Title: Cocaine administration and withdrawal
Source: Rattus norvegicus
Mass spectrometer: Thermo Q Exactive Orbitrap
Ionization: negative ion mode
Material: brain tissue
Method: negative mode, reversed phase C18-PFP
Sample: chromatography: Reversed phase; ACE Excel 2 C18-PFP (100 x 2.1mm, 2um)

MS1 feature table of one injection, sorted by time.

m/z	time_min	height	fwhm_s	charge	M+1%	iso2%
454.2	1.48	3.8e4	2	1	28	7
290.2	1.48	1.4e4	4	-	-	-
711.9	1.48	9.2e3	4	1	58	-
839.1	1.48	8.3e3	1	1	41	-
490.1	1.48	7.5e3	2	-	-	-
422.3	1.48	7.4e3	3	-	-	-
160.0	1.49	2.6e4	2	-	-	-
769.0	1.49	1.4e4	3	1	38	18
400.1	1.49	1.2e4	3	1	35	16
331.2	1.49	9.8e3	2	-	-	-
283.1	1.49	8.1e3	2	-	-	-
389.2	1.49	7.7e3	3	-	-	-
317.2	1.49	6.8e3	2	-	-	-
589.1	1.49	5.7e3	3	-	-	-
453.2	1.49	1.4e4	2	-	-	-
429.2	1.49	9.7e3	2	-	-	-
272.2	1.49	7.8e3	2	-	-	-
236.1	1.50	1.9e4	2	-	-	-
224.1	1.50	1.3e4	2	-	-	-
484.0	1.50	8.0e3	2	1	38	-
428.3	1.50	5.6e3	2	-	-	-
221.2	1.51	2.7e4	2	-	-	-
243.1	1.51	1.8e4	2	-	-	-
465.2	1.51	1.3e4	1	1	39	-
541.0	1.51	1.0e4	2	1	43	-
440.2	1.51	1.0e4	2	-	-	-
244.2	1.51	8.5e3	2	-	-	-
686.9	1.51	5.8e3	4	-	-	-
167.1	1.52	2.7e4	2	1	16	-
256.2	1.52	1.1e4	2	-	-	-
324.2	1.53	3.9e4	2	-	-	-
289.1	1.53	1.1e4	2	-	-	-
301.2	1.53	1.1e4	2	-	-	-
530.9	1.53	8.0e3	1	-	-	-
475.2	1.53	7.9e3	2	-	-	-
592.0	1.53	6.9e3	2	-	-	-
279.2	1.53	5.6e3	2	-	-	-
350.1	1.53	3.1e4	5	1	23	18
622.0	1.53	2.5e4	2	1	36	15
302.1	1.53	1.1e4	3	1	27	-
688.3	1.53	6.6e3	2	-	-	-
340.2	1.53	5.7e3	2	-	-	-
259.1	1.54	2.6e4	2	1	15	-
274.0	1.54	2.2e4	2	-	-	-
206.1	1.54	1.5e4	2	1	15	-
389.1	1.54	1.0e4	3	-	-	-
229.2	1.54	6.4e3	2	-	-	-
257.1	1.55	3.0e4	2	1	21	-
679.8	1.55	2.0e4	1	-	-	-
228.1	1.55	1.2e4	2	-	-	-
700.2	1.55	1.1e4	4	-	-	-
612.2	1.55	1.1e4	3	1	29	-
305.2	1.55	1.1e4	3	1	25	-
756.0	1.55	1.1e4	2	1	38	25
476.3	1.55	1.0e4	2	-	-	-
665.1	1.55	8.2e3	2	-	-	-
663.0	1.55	7.2e3	3	-	-	-
627.1	1.55	7.1e3	2	-	-	-
682.1	1.55	5.6e3	5	1	45	-
567.2	1.56	2.0e4	2	-	-	-
294.1	1.56	1.8e4	2	1	23	8
503.1	1.56	1.8e4	2	-	-	-
629.2	1.56	7.9e3	4	-	-	-
451.1	1.56	7.2e3	4	-	-	-
620.1	1.56	6.1e3	1	-	-	-
835.1	1.56	1.6e4	2	-	-	-
736.0	1.56	9.1e3	1	1	27	-
712.1	1.56	8.9e3	2	-	-	-
719.3	1.56	8.0e3	3	1	56	-
681.2	1.56	7.0e3	3	-	-	-
223.1	1.56	6.2e3	5	-	-	-
542.9	1.57	2.4e4	2	1	54	-
330.1	1.57	1.6e4	2	-	-	-
865.8	1.57	6.2e3	3	-	-	-
135.0	1.58	3.3e4	2	1	8	-
476.1	1.58	1.2e4	2	1	42	-
551.0	1.58	9.5e3	2	-	-	-
687.8	1.58	8.0e3	1	-	-	-
542.3	1.58	7.8e3	2	-	-	-
244.1	1.58	7.8e3	3	-	-	-
598.0	1.58	6.7e3	2	-	-	-
596.0	1.58	6.4e3	2	-	-	-
420.1	1.59	2.3e4	2	1	25	-
229.1	1.59	1.5e4	1	1	17	-
264.2	1.59	6.5e3	2	-	-	-
744.0	1.59	6.2e3	2	1	66	-
986.8	1.59	6.2e3	3	1	41	-
393.1	1.59	2.1e4	2	1	23	15
664.0	1.59	1.5e4	2	1	40	-
452.1	1.59	1.2e4	16	-	-	-
591.3	1.59	9.8e3	2	-	-	-
566.5	1.59	7.7e3	2	-	-	-
713.1	1.59	6.1e3	1	-	-	-
372.2	1.60	2.4e4	2	1	20	-
369.1	1.60	2.3e4	2	1	25	-
761.1	1.60	2.0e4	2	1	40	-
378.2	1.60	1.2e4	2	-	-	-
592.2	1.60	1.2e4	2	-	-	-
752.9	1.60	7.0e3	3	-	-	-
409.2	1.60	5.9e3	3	1	32	-
754.0	1.60	5.7e3	3	-	-	-
945.9	1.61	1.8e4	1	1	28	16
435.2	1.61	1.4e4	4	-	-	-
935.1	1.61	1.0e4	2	1	32	22
977.0	1.61	6.7e3	4	-	-	-
287.2	1.61	6.3e3	3	-	-	-
694.9	1.62	3.3e4	1	1	29	-
977.8	1.62	3.2e4	2	1	47	-
662.9	1.62	1.1e4	2	-	-	-
243.1	1.62	9.7e3	2	-	-	-
126.0	1.62	8.7e3	3	-	-	-
453.2	1.62	8.4e3	4	-	-	-
259.1	1.62	3.4e4	2	1	16	-
316.1	1.62	3.4e4	2	-	-	-
825.0	1.62	1.7e4	2	1	44	-
768.9	1.62	1.6e4	3	1	38	-
330.1	1.62	1.4e4	2	-	-	-
896.1	1.62	1.3e4	1	1	59	29
881.9	1.62	1.3e4	3	1	46	17
222.1	1.62	6.3e3	2	-	-	-
599.0	1.62	5.6e3	2	-	-	-
383.2	1.63	2.4e4	2	1	25	6
228.0	1.63	1.5e4	2	-	-	-
393.1	1.64	1.4e4	2	-	-	-
434.1	1.64	1.0e4	11	-	-	-
134.0	1.64	9.7e3	2	-	-	-
341.1	1.64	6.2e3	2	1	28	-
301.2	1.64	5.9e3	2	-	-	-
251.1	1.65	1.4e4	2	-	-	-
454.2	1.65	1.3e4	2	1	23	-
419.2	1.65	8.4e3	3	-	-	-
162.1	1.65	5.9e3	2	-	-	-
590.1	1.66	2.6e4	2	1	28	-
255.2	1.66	1.4e4	3	-	-	-
677.2	1.66	8.7e3	2	1	49	-
245.2	1.66	7.6e3	2	-	-	-
436.3	1.66	7.4e3	3	-	-	-
325.2	1.66	7.1e3	2	-	-	-
158.1	1.66	2.8e4	2	1	9	-
137.0	1.66	2.0e4	3	-	-	-
442.1	1.66	1.5e4	2	1	33	-
689.1	1.66	1.0e4	2	1	56	30
333.2	1.66	6.2e3	3	-	-	-
316.1	1.67	3.2e4	2	1	26	-
619.2	1.67	3.2e4	2	1	46	10
618.5	1.67	9.0e3	3	-	-	-
300.2	1.67	6.3e3	3	-	-	-
358.1	1.67	6.3e3	3	-	-	-
778.8	1.67	6.2e3	3	1	62	-
484.9	1.68	3.4e4	1	1	30	11
192.1	1.68	3.4e4	2	1	23	-
164.1	1.68	2.3e4	2	-	-	-
437.3	1.68	9.8e3	2	-	-	-
464.2	1.68	6.4e3	2	1	33	-
555.1	1.68	6.1e3	3	-	-	-
933.4	1.69	3.3e4	2	1	42	14
157.1	1.69	3.1e4	2	-	-	-
544.1	1.69	1.5e4	2	-	-	-
421.1	1.69	8.4e3	2	1	39	-
242.1	1.69	5.6e3	2	-	-	-
475.2	1.69	1.6e4	2	1	23	-
269.1	1.69	1.1e4	2	-	-	-
266.2	1.69	9.0e3	2	-	-	-
635.2	1.69	7.0e3	4	-	-	-
461.1	1.69	5.7e3	2	-	-	-
174.1	1.69	5.6e3	3	-	-	-
400.2	1.70	2.9e4	2	-	-	-
259.1	1.70	2.5e4	2	1	14	-
395.2	1.70	1.3e4	2	1	29	-
350.2	1.70	1.0e4	3	-	-	-
175.1	1.70	8.4e3	4	-	-	-
666.1	1.70	8.1e3	2	1	63	26
520.1	1.70	6.4e3	3	-	-	-
478.0	1.70	6.3e3	2	-	-	-
227.1	1.71	2.1e4	3	1	15	-
565.1	1.71	1.3e4	1	-	-	-
542.0	1.71	1.0e4	2	-	-	-
521.1	1.71	5.6e3	5	-	-	-
738.9	1.72	2.3e4	2	1	29	11
160.0	1.72	1.9e4	2	-	-	-
412.0	1.72	1.2e4	2	1	29	-
685.1	1.72	7.9e3	2	1	43	-
629.0	1.72	7.7e3	2	1	38	-
229.2	1.72	7.1e3	2	-	-	-
761.3	1.72	6.4e3	2	1	58	-
553.1	1.73	8.9e3	2	-	-	-
467.1	1.73	7.7e3	2	-	-	-
244.2	1.73	7.5e3	2	-	-	-
554.1	1.73	7.1e3	2	-	-	-
257.1	1.73	3.7e4	2	-	-	-
256.3	1.73	2.1e4	3	-	-	-
495.9	1.73	1.6e4	2	1	53	-
194.1	1.73	1.6e4	2	1	21	-
125.0	1.73	1.2e4	3	-	-	-
263.1	1.73	6.4e3	3	-	-	-
586.2	1.73	5.7e3	1	-	-	-
258.2	1.74	2.6e4	2	-	-	-
267.2	1.74	1.9e4	2	-	-	-
388.2	1.74	1.0e4	2	-	-	-
281.2	1.74	8.0e3	3	-	-	-
